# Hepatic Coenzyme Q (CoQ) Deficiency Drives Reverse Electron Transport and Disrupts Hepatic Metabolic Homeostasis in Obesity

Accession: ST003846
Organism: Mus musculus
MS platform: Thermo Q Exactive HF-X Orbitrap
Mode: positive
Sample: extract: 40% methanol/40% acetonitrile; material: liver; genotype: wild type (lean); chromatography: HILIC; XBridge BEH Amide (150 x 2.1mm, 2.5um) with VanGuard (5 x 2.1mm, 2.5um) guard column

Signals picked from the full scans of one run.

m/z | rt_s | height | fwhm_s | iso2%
267.968 | 384 | 1.6e5 | 10 | -
188.023 | 384 | 1.5e5 | 6 | -
269.966 | 384 | 1.2e5 | 10 | -
249.998 | 384 | 7.4e4 | 7 | -
315.969 | 384 | 7.1e4 | 6 | -
306.108 | 384 | 5.2e4 | 7 | -
210.990 | 384 | 5.1e4 | 6 | -
380.956 | 384 | 4.0e4 | 18 | -
339.931 | 384 | 3.1e4 | 5 | -
355.962 | 384 | 2.9e4 | 6 | -
99.979 | 384 | 2.9e4 | 19 | -
233.966 | 384 | 2.8e4 | 6 | -
205.996 | 384 | 2.8e4 | 7 | -
421.934 | 384 | 2.5e4 | 6 | -
285.949 | 384 | 2.3e4 | 14 | -
175.002 | 384 | 1.9e4 | 18 | -
265.061 | 385 | 2.2e5 | 7 | -
102.092 | 385 | 1.7e5 | 10 | -
282.088 | 385 | 1.6e5 | 6 | -
284.126 | 385 | 1.3e5 | 7 | -
267.059 | 385 | 1.0e5 | 7 | -
266.098 | 385 | 6.2e4 | 7 | -
284.086 | 385 | 5.2e4 | 6 | -
273.959 | 385 | 4.7e4 | 7 | -
181.974 | 385 | 4.4e4 | 36 | -
298.953 | 385 | 3.9e4 | 20 | -
271.964 | 385 | 3.4e4 | 10 | -
162.625 | 385 | 3.4e4 | 6 | -
164.967 | 385 | 3.3e4 | 15 | -
162.623 | 385 | 3.2e4 | 6 | -
323.129 | 385 | 2.5e4 | 19 | -
460.963 | 385 | 2.4e4 | 14 | -
219.018 | 385 | 2.3e4 | 18 | -
174.128 | 385 | 2.2e4 | 18 | -
86.097 | 385 | 1.9e4 | 30 | -
172.170 | 385 | 1.9e4 | 23 | -
103.040 | 386 | 1.6e5 | 7 | -
338.968 | 386 | 1.5e5 | 20 | -
323.218 | 386 | 7.3e4 | 5 | -
353.994 | 386 | 6.3e4 | 6 | -
355.992 | 386 | 6.2e4 | 5 | -
260.081 | 386 | 5.9e4 | 7 | -
253.176 | 386 | 5.3e4 | 10 | -
297.202 | 386 | 4.9e4 | 13 | -
167.995 | 386 | 3.6e4 | 9 | -
318.948 | 386 | 3.5e4 | 10 | -
196.953 | 386 | 3.1e4 | 19 | -
374.858 | 386 | 2.7e4 | 21 | -
205.988 | 386 | 2.1e4 | 6 | -
234.197 | 386 | 2.0e4 | 22 | -
160.902 | 386 | 1.8e4 | 15 | -
316.002 | 386 | 1.8e4 | 15 | -
236.945 | 386 | 1.7e4 | 18 | -
133.960 | 388 | 1.5e5 | 9 | -
250.892 | 388 | 4.6e4 | 24 | -
102.969 | 388 | 3.2e4 | 19 | -
140.999 | 388 | 2.8e4 | 20 | -
290.884 | 388 | 2.4e4 | 20 | -
138.968 | 389 | 1.9e5 | 25 | -
124.025 | 389 | 1.4e5 | 25 | -
162.149 | 389 | 1.3e5 | 7 | -
297.991 | 389 | 1.3e5 | 19 | -
256.965 | 389 | 1.0e5 | 19 | -
185.022 | 389 | 7.7e4 | 24 | -
269.040 | 389 | 7.4e4 | 6 | -
140.997 | 389 | 4.5e4 | 18 | -
378.960 | 389 | 4.1e4 | 18 | -
166.052 | 389 | 3.3e4 | 18 | -
278.908 | 389 | 3.0e4 | 17 | -
204.016 | 389 | 3.0e4 | 23 | -
334.865 | 389 | 2.8e4 | 23 | -
139.972 | 389 | 2.8e4 | 23 | -
122.981 | 389 | 2.7e4 | 19 | -
182.026 | 389 | 2.4e4 | 9 | -
444.932 | 389 | 2.3e4 | 20 | -
137.984 | 389 | 2.1e4 | 22 | -
456.942 | 389 | 2.0e4 | 9 | -
244.932 | 390 | 1.3e5 | 23 | -
112.979 | 390 | 1.0e5 | 23 | -
296.957 | 390 | 7.1e4 | 18 | -
96.958 | 390 | 6.8e4 | 25 | -
420.971 | 390 | 6.0e4 | 36 | -
255.981 | 390 | 5.6e4 | 16 | -
173.021 | 390 | 3.4e4 | 5 | -
171.993 | 390 | 3.0e4 | 20 | -
220.181 | 390 | 2.9e4 | 26 | -
146.948 | 390 | 2.8e4 | 39 | -
291.022 | 390 | 2.8e4 | 6 | -
260.906 | 390 | 2.8e4 | 18 | -
184.920 | 390 | 2.6e4 | 23 | -
187.945 | 390 | 2.3e4 | 10 | -
203.139 | 390 | 2.3e4 | 5 | -
178.961 | 390 | 1.9e4 | 19 | -
334.874 | 390 | 1.6e4 | 9 | -
200.997 | 391 | 8.7e4 | 13 | -
288.916 | 391 | 3.5e4 | 14 | -
274.975 | 391 | 3.3e4 | 18 | -
338.946 | 391 | 2.6e4 | 15 | -
275.919 | 391 | 1.8e4 | 19 | -
273.921 | 391 | 1.8e4 | 14 | -
326.878 | 391 | 1.7e4 | 13 | -
144.102 | 393 | 1.4e5 | 7 | -
204.940 | 393 | 1.2e5 | 23 | -
286.918 | 393 | 3.0e4 | 14 | -
238.915 | 393 | 2.9e4 | 19 | -
308.886 | 393 | 1.9e4 | 17 | -
202.922 | 394 | 1.3e5 | 23 | -
140.068 | 394 | 9.9e4 | 7 | -
162.929 | 394 | 7.4e4 | 23 | -
180.008 | 394 | 4.0e4 | 6 | -
214.954 | 394 | 4.0e4 | 16 | -
162.051 | 394 | 3.7e4 | 7 | -
156.113 | 394 | 3.5e4 | 42 | -
167.049 | 394 | 3.1e4 | 23 | -
218.896 | 394 | 3.0e4 | 21 | -
367.150 | 394 | 2.9e4 | 9 | -
176.983 | 394 | 2.7e4 | 23 | -
280.926 | 394 | 2.5e4 | 19 | -
119.085 | 394 | 2.4e4 | 14 | -
299.971 | 394 | 2.4e4 | 15 | -
416.868 | 394 | 2.1e4 | 17 | -
261.905 | 394 | 1.6e4 | 10 | -
176.103 | 395 | 1.3e5 | 16 | -
268.894 | 395 | 7.1e4 | 21 | -
267.885 | 395 | 6.3e4 | 18 | -
179.995 | 395 | 5.7e4 | 24 | -
82.066 | 395 | 4.6e4 | 5 | -
362.929 | 395 | 4.2e4 | 19 | -
320.918 | 395 | 4.2e4 | 21 | -
350.897 | 395 | 3.5e4 | 22 | -
213.970 | 395 | 3.4e4 | 17 | -
386.890 | 395 | 3.3e4 | 16 | -
164.991 | 395 | 2.9e4 | 21 | -
221.035 | 395 | 2.3e4 | 5 | -
145.046 | 395 | 2.0e4 | 26 | -
284.868 | 395 | 1.9e4 | 19 | -
147.992 | 395 | 1.6e4 | 14 | -
145.014 | 397 | 4.9e4 | 17 | -
130.933 | 397 | 2.1e4 | 18 | -
141.984 | 397 | 1.9e4 | 19 | -
95.061 | 397 | 1.6e4 | 18 | -
265.887 | 398 | 7.3e4 | 19 | -
117.066 | 398 | 2.7e4 | 9 | -
140.032 | 398 | 2.7e4 | 22 | -
344.880 | 398 | 2.4e4 | 17 | -
156.979 | 398 | 2.4e4 | 24 | -
278.938 | 398 | 2.3e4 | 22 | -
217.163 | 398 | 1.6e4 | 11 | -
310.904 | 399 | 7.4e4 | 24 | -
227.036 | 399 | 3.6e4 | 21 | -
131.082 | 399 | 3.4e4 | 8 | -
161.165 | 399 | 3.1e4 | 51 | -
162.006 | 399 | 2.8e4 | 13 | -
402.922 | 399 | 2.3e4 | 16 | -
189.998 | 399 | 2.0e4 | 20 | -
152.949 | 399 | 2.0e4 | 21 | -
236.910 | 399 | 1.7e4 | 16 | -
274.942 | 400 | 1.0e5 | 25 | -
241.100 | 400 | 2.7e4 | 103 | -
229.034 | 400 | 2.6e4 | 9 | -
281.090 | 400 | 2.2e4 | 13 | -
231.084 | 400 | 2.0e4 | 10 | -
160.108 | 402 | 1.1e5 | 7 | -
276.940 | 402 | 1.0e5 | 22 | -
129.053 | 402 | 3.3e4 | 12 | -
205.170 | 402 | 2.6e4 | 215 | -
114.055 | 402 | 2.6e4 | 18 | -
338.998 | 402 | 2.2e4 | 12 | -
291.105 | 403 | 1.0e5 | 11 | -
91.055 | 403 | 3.2e4 | 24 | -
99.532 | 403 | 2.2e4 | 22 | -
261.110 | 403 | 2.0e4 | 7 | -
157.084 | 403 | 1.7e4 | 8 | -
160.097 | 404 | 6.0e4 | 23 | -
197.104 | 404 | 5.3e4 | 8 | -
191.155 | 404 | 5.2e4 | 529 | -
72.045 | 404 | 4.6e4 | 7 | -
296.987 | 404 | 2.8e4 | 11 | -
351.100 | 404 | 2.7e4 | 12 | -
148.096 | 404 | 2.1e4 | 12 | -
368.976 | 404 | 2.1e4 | 9 | -
362.959 | 404 | 1.8e4 | 17 | -
196.145 | 404 | 1.7e4 | 20 | -
196.885 | 404 | 1.7e4 | 16 | -
317.115 | 404 | 1.6e4 | 5 | -
263.012 | 406 | 7.4e4 | 12 | -
213.064 | 406 | 5.7e4 | 7 | -
239.002 | 406 | 3.8e4 | 7 | -
187.058 | 406 | 2.8e4 | 32 | -
223.019 | 406 | 2.8e4 | 9 | -
257.004 | 406 | 2.1e4 | 9 | -
303.004 | 406 | 2.1e4 | 7 | -
304.062 | 406 | 1.9e4 | 5 | -
343.004 | 406 | 1.9e4 | 20 | -
197.090 | 407 | 1.6e5 | 8 | -
245.107 | 407 | 1.5e5 | 20 | -
190.144 | 407 | 8.6e4 | 11 | -
306.051 | 407 | 5.7e4 | 7 | -
265.116 | 407 | 5.6e4 | 42 | -
165.139 | 407 | 4.9e4 | 47 | -
282.051 | 407 | 4.9e4 | 5 | -
263.074 | 407 | 4.6e4 | 5 | -
275.005 | 407 | 4.3e4 | 13 | -
390.077 | 407 | 3.8e4 | 5 | -
89.072 | 407 | 3.4e4 | 48 | -
178.108 | 407 | 2.9e4 | 15 | -
459.070 | 407 | 2.8e4 | 7 | -
257.100 | 407 | 2.7e4 | 30 | -
204.123 | 407 | 2.6e4 | 61 | -
101.116 | 407 | 2.5e4 | 47 | -
138.055 | 407 | 1.9e4 | 37 | -
111.056 | 407 | 1.9e4 | 21 | -
141.066 | 407 | 1.8e4 | 9 | -
113.060 | 407 | 1.7e4 | 42 | -
632.194 | 409 | 1.7e5 | 5 | -
219.048 | 409 | 1.3e5 | 9 | -
120.081 | 409 | 1.3e5 | 36 | -
159.077 | 409 | 8.0e4 | 8 | -
173.092 | 409 | 7.5e4 | 9 | -
384.121 | 409 | 5.7e4 | 8 | -
216.123 | 409 | 5.6e4 | 8 | -
276.039 | 409 | 5.6e4 | 9 | -
272.126 | 409 | 3.5e4 | 6 | -
330.137 | 409 | 3.4e4 | 46 | -
148.097 | 409 | 3.4e4 | 11 | -
112.076 | 409 | 3.4e4 | 8 | -
409.070 | 409 | 3.0e4 | 13 | -
372.319 | 409 | 2.5e4 | 54 | -
184.091 | 409 | 2.4e4 | 13 | -
284.134 | 409 | 2.3e4 | 26 | -
371.164 | 409 | 2.3e4 | 28 | -
295.034 | 409 | 2.0e4 | 12 | -
258.029 | 409 | 2.0e4 | 12 | -
226.211 | 409 | 1.9e4 | 22 | -
276.196 | 409 | 1.8e4 | 26 | -
158.081 | 409 | 1.7e4 | 10 | -
583.146 | 410 | 1.5e5 | 9 | -
134.081 | 410 | 1.3e5 | 8 | -
157.061 | 410 | 1.2e5 | 15 | -
391.285 | 410 | 9.2e4 | 91 | -
116.071 | 410 | 5.1e4 | 10 | -
577.130 | 410 | 5.0e4 | 6 | -
230.096 | 410 | 4.2e4 | 7 | -
463.074 | 410 | 3.5e4 | 10 | -
149.060 | 410 | 2.9e4 | 21 | -
457.162 | 410 | 2.8e4 | 13 | -
421.063 | 410 | 2.5e4 | 9 | -
130.087 | 410 | 2.1e4 | 39 | -
221.139 | 410 | 2.1e4 | 194 | -
146.081 | 410 | 2.1e4 | 10 | -
210.080 | 410 | 2.1e4 | 9 | -
194.103 | 410 | 2.0e4 | 25 | -
125.016 | 410 | 1.9e4 | 41 | -
925.263 | 410 | 1.9e4 | 6 | -
150.113 | 410 | 1.7e4 | 17 | -
288.075 | 411 | 1.7e5 | 13 | -
337.143 | 411 | 6.2e4 | 10 | -
702.267 | 411 | 6.1e4 | 5 | -
115.039 | 411 | 5.5e4 | 6 | -
342.140 | 411 | 4.5e4 | 6 | -
155.071 | 411 | 3.9e4 | 17 | -
162.076 | 411 | 3.9e4 | 8 | -
204.087 | 411 | 3.3e4 | 5 | -
270.065 | 411 | 3.0e4 | 11 | -
261.145 | 411 | 2.8e4 | 8 | -
197.165 | 411 | 2.6e4 | 40 | -
364.143 | 411 | 2.5e4 | 5 | -
203.103 | 411 | 2.4e4 | 6 | -
314.147 | 411 | 2.1e4 | 36 | -
170.081 | 411 | 2.0e4 | 6 | -
134.097 | 411 | 2.0e4 | 30 | -
594.195 | 411 | 1.7e4 | 10 | -
188.092 | 411 | 1.7e4 | 13 | -
277.092 | 412 | 2.0e5 | 8 | -
256.103 | 412 | 1.8e5 | 6 | -
99.045 | 412 | 1.2e5 | 6 | -
238.093 | 412 | 1.0e5 | 5 | -
371.316 | 412 | 8.8e4 | 48 | -
271.082 | 412 | 8.0e4 | 8 | -
729.204 | 412 | 5.4e4 | 9 | -
203.053 | 412 | 4.8e4 | 9 | -
243.134 | 412 | 4.7e4 | 13 | -
247.081 | 412 | 4.4e4 | 6 | -
723.186 | 412 | 4.3e4 | 8 | -
388.182 | 412 | 4.0e4 | 6 | -
190.108 | 412 | 3.6e4 | 13 | -
174.088 | 412 | 3.6e4 | 10 | -
181.071 | 412 | 3.5e4 | 6 | -
300.126 | 412 | 3.4e4 | 440 | -
81.034 | 412 | 3.4e4 | 6 | -
193.976 | 412 | 3.3e4 | 9 | -
365.359 | 412 | 3.1e4 | 8 | -
685.240 | 412 | 3.0e4 | 5 | -
791.205 | 412 | 2.8e4 | 6 | -
285.180 | 412 | 2.4e4 | 120 | -
253.071 | 412 | 2.3e4 | 5 | -
310.057 | 412 | 2.2e4 | 12 | -
403.062 | 412 | 2.0e4 | 11 | -
266.106 | 412 | 2.0e4 | 10 | -
346.233 | 412 | 1.9e4 | 38 | -
225.087 | 412 | 1.9e4 | 20 | -
168.064 | 412 | 1.7e4 | 12 | -
329.006 | 412 | 1.6e4 | 41 | -
648.224 | 414 | 8.1e4 | 6 | -
386.125 | 414 | 7.5e4 | 13 | -
112.113 | 414 | 6.7e4 | 6 | -
191.980 | 414 | 6.1e4 | 10 | -
447.109 | 414 | 5.5e4 | 11 | -
196.975 | 414 | 3.6e4 | 7 | -
224.095 | 414 | 3.5e4 | 14 | -
89.080 | 414 | 2.6e4 | 37 | -
133.076 | 414 | 2.2e4 | 17 | -
154.134 | 414 | 2.2e4 | 55 | -
164.967 | 414 | 2.1e4 | 13 | -
130.967 | 414 | 2.0e4 | 33 | -
189.124 | 414 | 1.9e4 | 10 | -
430.162 | 415 | 1.1e5 | 14 | -
174.008 | 415 | 3.6e4 | 10 | -
123.085 | 415 | 3.4e4 | 13 | -
403.151 | 415 | 2.5e4 | 8 | -
229.119 | 415 | 2.4e4 | 11 | -
287.092 | 415 | 2.3e4 | 15 | -
364.850 | 415 | 2.1e4 | 8 | -
359.125 | 416 | 2.1e5 | 14 | -
229.155 | 416 | 1.3e5 | 9 | -
276.156 | 416 | 1.2e5 | 7 | -
131.082 | 416 | 1.2e5 | 7 | -
292.092 | 416 | 1.1e5 | 6 | -
270.110 | 416 | 9.7e4 | 6 | -
422.106 | 416 | 7.3e4 | 6 | -
485.130 | 416 | 7.1e4 | 5 | -
288.088 | 416 | 6.4e4 | 17 | -
462.120 | 416 | 5.3e4 | 6 | -
375.099 | 416 | 4.3e4 | 21 | -
501.199 | 416 | 4.2e4 | 6 | -
128.071 | 416 | 4.1e4 | 15 | -
289.072 | 416 | 4.0e4 | 17 | -
267.089 | 416 | 3.7e4 | 14 | -
330.098 | 416 | 3.2e4 | 11 | -
172.097 | 416 | 3.2e4 | 36 | -
206.103 | 416 | 2.8e4 | 9 | -
263.056 | 416 | 2.7e4 | 15 | -
403.233 | 416 | 2.5e4 | 44 | -
334.138 | 416 | 2.3e4 | 13 | -
528.199 | 416 | 2.3e4 | 10 | -
478.085 | 416 | 2.2e4 | 5 | -
259.061 | 416 | 2.1e4 | 14 | -
336.153 | 416 | 1.9e4 | 18 | -
252.123 | 416 | 1.8e4 | 30 | -
298.187 | 416 | 1.7e4 | 10 | -
74.061 | 417 | 1.1e5 | 16 | -
622.209 | 417 | 7.0e4 | 5 | -
281.049 | 417 | 5.6e4 | 5 | -
239.002 | 417 | 5.4e4 | 5 | -
358.368 | 417 | 4.2e4 | 110 | -
338.048 | 417 | 2.7e4 | 6 | -
381.298 | 417 | 2.5e4 | 26 | -
446.136 | 417 | 2.5e4 | 17 | -
315.087 | 417 | 2.4e4 | 18 | -
117.103 | 417 | 2.3e4 | 49 | -
155.013 | 417 | 2.2e4 | 5 | -
147.077 | 419 | 1.7e5 | 8 | -
316.176 | 419 | 1.7e5 | 9 | -
280.092 | 419 | 1.1e5 | 5 | -
258.110 | 419 | 1.0e5 | 9 | -
164.030 | 419 | 6.3e4 | 16 | -
265.887 | 419 | 6.3e4 | 32 | -
267.885 | 419 | 6.1e4 | 31 | -
126.055 | 419 | 5.1e4 | 10 | -
145.014 | 419 | 5.0e4 | 5 | -
189.011 | 419 | 3.6e4 | 34 | -
106.087 | 419 | 3.5e4 | 54 | -
169.059 | 419 | 3.5e4 | 5 | -
195.990 | 419 | 3.2e4 | 12 | -
163.123 | 419 | 2.7e4 | 48 | -
229.051 | 419 | 2.0e4 | 16 | -
231.066 | 419 | 2.0e4 | 26 | -
86.061 | 420 | 1.7e5 | 8 | -
120.004 | 420 | 6.1e4 | 10 | -
277.993 | 420 | 2.8e4 | 9 | -
259.943 | 420 | 2.7e4 | 12 | -
263.012 | 420 | 2.6e4 | 13 | -
193.972 | 420 | 1.9e4 | 8 | -
219.951 | 420 | 1.8e4 | 10 | -
144.887 | 420 | 1.6e4 | 12 | -
159.996 | 421 | 3.6e4 | 13 | -
265.960 | 421 | 3.2e4 | 9 | -
331.932 | 421 | 2.6e4 | 12 | -
351.100 | 421 | 2.6e4 | 13 | -
235.982 | 421 | 2.5e4 | 13 | -
189.074 | 421 | 2.3e4 | 30 | -
236.080 | 423 | 9.0e4 | 8 | -
96.958 | 423 | 4.2e4 | 17 | -
214.896 | 423 | 3.8e4 | 21 | -
278.938 | 423 | 3.2e4 | 29 | -
118.066 | 423 | 1.7e4 | 41 | -
212.897 | 424 | 1.3e5 | 34 | -
274.942 | 424 | 1.3e5 | 31 | -
157.134 | 424 | 2.0e4 | 48 | -
168.946 | 425 | 1.0e5 | 14 | -
